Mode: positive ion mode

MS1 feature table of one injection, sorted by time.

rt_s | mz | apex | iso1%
903 | 186.976 | 5.8e1 | -
903 | 496.441 | 3.5e1 | -
903 | 590.521 | 3.3e1 | 58
903 | 606.547 | 3.3e1 | -
903 | 969.483 | 2.3e1 | -
903 | 241.878 | 2.1e1 | -
903 | 291.603 | 1.9e1 | -
903 | 561.456 | 1.7e1 | -
903 | 507.419 | 1.6e1 | -
904 | 449.232 | 4.9e1 | -
904 | 548.474 | 3.6e1 | -
904 | 616.537 | 2.8e1 | -
904 | 582.186 | 2.8e1 | -
904 | 508.453 | 4.2e1 | -
904 | 525.485 | 1.8e1 | -
904 | 531.245 | 1.6e1 | -
904 | 731.422 | 1.5e1 | -
905 | 534.447 | 4.8e1 | 42
905 | 536.480 | 4.2e1 | -
905 | 540.515 | 3.2e1 | -
905 | 554.523 | 4.1e1 | -
905 | 594.542 | 3.3e1 | -
905 | 730.456 | 3.3e1 | -
905 | 604.523 | 2.8e1 | -
905 | 453.755 | 2.3e1 | -
906 | 165.990 | 5.0e1 | -
906 | 145.959 | 4.9e1 | -
906 | 564.504 | 3.9e1 | -
906 | 602.519 | 2.7e1 | -
906 | 567.510 | 2.1e1 | -
906 | 571.437 | 1.7e1 | -
906 | 115.968 | 6.2e1 | -
906 | 142.990 | 4.5e1 | -
906 | 539.160 | 3.3e1 | -
906 | 110.022 | 2.8e1 | -
906 | 520.445 | 2.5e1 | -
906 | 117.965 | 2.3e1 | -
906 | 498.462 | 2.3e1 | -
906 | 577.504 | 2.2e1 | -
906 | 635.556 | 1.7e1 | -
906 | 715.136 | 1.7e1 | -
906 | 676.608 | 1.6e1 | -
907 | 687.084 | 2.1e1 | -
907 | 605.535 | 2.0e1 | -
907 | 526.492 | 3.3e1 | -
907 | 638.601 | 3.3e1 | -
907 | 256.903 | 2.5e1 | -
907 | 674.600 | 2.3e1 | -
907 | 331.262 | 1.5e1 | -
907 | 154.969 | 1.4e1 | -
908 | 559.336 | 3.9e1 | -
908 | 582.549 | 3.3e1 | -
908 | 496.459 | 3.2e1 | -
908 | 138.980 | 3.1e1 | -
908 | 549.465 | 2.2e1 | -
908 | 101.969 | 1.6e1 | -
908 | 642.090 | 1.5e1 | -
908 | 144.985 | 5.0e1 | -
908 | 512.484 | 3.6e1 | -
908 | 644.555 | 2.9e1 | -
908 | 542.527 | 2.1e1 | -
908 | 117.960 | 2.0e1 | -
908 | 575.489 | 1.9e1 | -
908 | 709.064 | 1.4e1 | -
909 | 100.016 | 6.6e1 | -
909 | 622.576 | 3.6e1 | -
909 | 482.437 | 3.4e1 | -
909 | 648.594 | 3.2e1 | -
909 | 588.509 | 2.6e1 | -
909 | 599.360 | 2.4e1 | -
909 | 664.611 | 2.3e1 | -
910 | 610.569 | 3.3e1 | -
910 | 520.440 | 3.1e1 | -
910 | 156.991 | 2.7e1 | -
910 | 167.988 | 2.5e1 | -
910 | 565.499 | 2.1e1 | -
910 | 551.506 | 1.9e1 | -
910 | 645.571 | 1.8e1 | -
910 | 534.466 | 4.4e1 | -
910 | 506.431 | 3.4e1 | -
910 | 470.450 | 2.2e1 | -
910 | 686.602 | 1.9e1 | -
910 | 647.382 | 1.6e1 | -
910 | 465.227 | 1.6e1 | -
911 | 381.181 | 6.0e1 | -
911 | 101.013 | 3.8e1 | -
911 | 646.575 | 3.1e1 | -
911 | 563.494 | 2.7e1 | -
911 | 690.607 | 2.1e1 | -
911 | 509.455 | 2.1e1 | -
911 | 616.371 | 2.1e1 | -
911 | 633.372 | 2.0e1 | -
911 | 678.631 | 2.0e1 | -
911 | 553.509 | 2.7e1 | -
911 | 623.574 | 2.1e1 | -
911 | 927.172 | 1.7e1 | -
911 | 704.653 | 1.6e1 | -
911 | 504.422 | 1.5e1 | -
911 | 677.631 | 1.4e1 | -
912 | 182.960 | 6.3e1 | -
912 | 223.982 | 5.1e1 | -
912 | 510.357 | 3.7e1 | -
912 | 509.247 | 2.9e1 | -
912 | 662.598 | 2.7e1 | -
912 | 609.559 | 2.5e1 | -
912 | 658.573 | 2.2e1 | -
912 | 535.463 | 1.7e1 | -
912 | 243.878 | 8.5e1 | -
912 | 871.418 | 3.0e1 | -
912 | 561.478 | 1.8e1 | -
913 | 145.956 | 5.3e1 | -
913 | 566.514 | 4.6e1 | -
913 | 574.491 | 2.6e1 | -
913 | 647.572 | 2.4e1 | -
913 | 117.964 | 2.4e1 | -
913 | 538.490 | 5.2e1 | -
913 | 562.491 | 4.8e1 | -
913 | 576.507 | 4.5e1 | -
913 | 114.018 | 3.1e1 | -
913 | 674.601 | 3.0e1 | -
913 | 579.534 | 2.4e1 | -
913 | 623.590 | 2.3e1 | -
913 | 468.416 | 2.3e1 | -
913 | 100.960 | 2.2e1 | -
913 | 824.476 | 1.4e1 | -
914 | 113.520 | 1.7e1 | -
914 | 682.607 | 1.7e1 | -
914 | 967.468 | 1.7e1 | -
914 | 550.498 | 5.7e1 | -
914 | 618.539 | 4.4e1 | 49
914 | 829.446 | 3.7e1 | -
914 | 427.267 | 3.7e1 | -
914 | 586.492 | 2.4e1 | -
914 | 456.428 | 1.5e1 | -
915 | 590.206 | 6.7e1 | -
915 | 524.472 | 5.4e1 | -
915 | 590.513 | 4.7e1 | -
915 | 604.535 | 4.4e1 | -
915 | 582.550 | 4.2e1 | -
915 | 572.474 | 2.9e1 | -
915 | 676.614 | 2.9e1 | -
915 | 610.585 | 2.8e1 | -
915 | 830.434 | 2.7e1 | -
915 | 532.442 | 2.5e1 | -
915 | 715.123 | 1.9e1 | -
915 | 602.515 | 4.1e1 | -
915 | 688.611 | 2.5e1 | -
915 | 158.964 | 2.0e1 | -
915 | 504.409 | 1.5e1 | -
916 | 578.522 | 5.6e1 | -
916 | 537.480 | 3.1e1 | -
916 | 525.482 | 2.2e1 | -
916 | 113.968 | 1.8e1 | -
916 | 471.294 | 5.9e1 | -
916 | 101.511 | 4.4e1 | -
916 | 284.901 | 3.8e1 | -
916 | 526.482 | 3.7e1 | 47
916 | 138.980 | 3.3e1 | -
916 | 638.588 | 3.3e1 | -
916 | 587.485 | 1.8e1 | -
916 | 167.991 | 1.6e1 | -
917 | 243.876 | 7.4e1 | -
917 | 560.470 | 3.8e1 | -
917 | 660.588 | 3.5e1 | -
917 | 146.980 | 2.9e1 | -
917 | 498.463 | 2.5e1 | -
917 | 499.478 | 1.6e1 | -
917 | 101.968 | 1.4e1 | -
917 | 548.470 | 5.3e1 | -
917 | 482.434 | 3.3e1 | -
917 | 581.524 | 2.9e1 | -
917 | 286.894 | 1.8e1 | -
918 | 554.518 | 4.7e1 | -
918 | 650.592 | 3.3e1 | -
918 | 546.450 | 3.1e1 | -
918 | 453.753 | 2.8e1 | -
918 | 675.596 | 1.9e1 | -
918 | 559.087 | 6.1e1 | -
918 | 510.463 | 5.7e1 | -
918 | 562.490 | 5.6e1 | -
918 | 649.585 | 2.2e1 | -
918 | 103.964 | 1.8e1 | -
918 | 167.989 | 1.6e1 | -
919 | 615.208 | 6.1e1 | -
919 | 522.456 | 5.5e1 | -
919 | 650.604 | 3.0e1 | -
919 | 656.540 | 1.5e1 | -
919 | 615.341 | 1.5e1 | -
919 | 703.634 | 1.5e1 | -
919 | 579.525 | 3.2e1 | -
919 | 518.441 | 2.6e1 | -
920 | 140.995 | 8.0e1 | -
920 | 610.569 | 3.7e1 | -
920 | 539.500 | 2.8e1 | -
920 | 492.411 | 2.7e1 | -
920 | 110.022 | 2.7e1 | -
920 | 607.539 | 2.3e1 | -
920 | 555.526 | 2.1e1 | -
920 | 450.357 | 1.9e1 | -
920 | 531.234 | 5.0e1 | -
